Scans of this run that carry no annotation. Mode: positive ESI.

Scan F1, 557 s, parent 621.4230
74.0970(1.000)
147.1860(0.087)
183.1622(0.399)
185.1592(0.122)
221.7906(0.052)
236.2937(0.015)

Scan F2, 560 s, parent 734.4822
59.0498(0.178)
69.9127(0.044)
74.0970(1.000)
113.1422(0.035)
147.1855(0.141)
183.1623(0.474)
185.1592(0.521)
196.9615(0.050)
209.1301(0.044)
294.2250(0.045)
425.0221(0.043)
568.9628(0.046)
721.9049(0.037)

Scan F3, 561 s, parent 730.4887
57.0705(0.023)
74.0970(1.000)
137.8456(0.017)
147.1856(0.152)
183.1623(0.993)
185.1594(0.184)
292.2264(0.053)
294.2240(0.032)
303.3199(0.040)
403.2895(0.020)

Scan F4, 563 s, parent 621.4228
57.0705(0.016)
74.0970(1.000)
75.1006(0.022)
147.1853(0.095)
183.1624(0.416)
185.1591(0.116)
292.2317(0.016)
324.1629(0.020)
337.9244(0.017)
601.2062(0.017)

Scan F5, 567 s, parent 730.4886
73.0928(0.018)
74.0971(1.000)
147.1857(0.120)
183.1623(0.894)
185.1592(0.191)
292.2267(0.060)
294.2237(0.036)
303.3123(0.032)
303.3486(0.032)
318.0344(0.018)
401.2927(0.035)
403.2901(0.029)
720.5286(0.019)

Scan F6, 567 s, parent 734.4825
74.0970(1.000)
147.1857(0.128)
164.8099(0.039)
183.1622(0.442)
185.1591(0.359)
506.8458(0.038)

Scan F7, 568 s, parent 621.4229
57.0705(0.023)
69.0522(0.020)
74.0970(1.000)
90.9835(0.017)
111.1447(0.017)
138.1655(0.016)
147.1859(0.106)
147.8353(0.017)
183.1624(0.493)
185.1595(0.120)
221.9388(0.051)
292.2296(0.023)
456.7469(0.018)

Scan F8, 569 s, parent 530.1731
57.0707(0.029)
58.9068(0.038)
73.0474(0.472)
74.0970(0.501)
91.0578(0.539)
114.0734(0.038)
326.9684(0.050)
344.9279(0.031)
344.9765(1.000)
367.9920(0.026)
415.0360(0.218)
530.1728(0.894)

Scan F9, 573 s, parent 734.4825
74.0971(1.000)
147.1857(0.123)
153.1120(0.051)
183.1623(0.534)
185.1591(0.449)
237.7673(0.056)
662.5958(0.053)

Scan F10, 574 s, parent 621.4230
74.0970(1.000)
91.0577(0.022)
147.1852(0.096)
167.8170(0.018)
183.1623(0.519)
185.1595(0.127)
224.7853(0.031)
345.8617(0.017)
399.0446(0.019)

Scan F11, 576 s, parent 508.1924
57.0705(0.136)
74.0970(1.000)
274.3392(0.040)
421.0370(0.047)

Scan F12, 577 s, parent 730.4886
57.0707(0.016)
64.0055(0.016)
74.0970(1.000)
94.8744(0.014)
138.1247(0.015)
147.1859(0.175)
183.1623(0.990)
185.1597(0.196)
220.1666(0.038)
220.1923(0.031)
292.2277(0.052)
294.2250(0.017)
362.0338(0.014)
401.2940(0.031)
403.2881(0.033)
660.8900(0.017)

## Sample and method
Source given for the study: environmental samples
Acquired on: Q Exactive
Material: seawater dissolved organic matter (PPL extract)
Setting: shipboard incubation experiment
Method: LC-MS/MS positive mode, Q Exactive
Dataset: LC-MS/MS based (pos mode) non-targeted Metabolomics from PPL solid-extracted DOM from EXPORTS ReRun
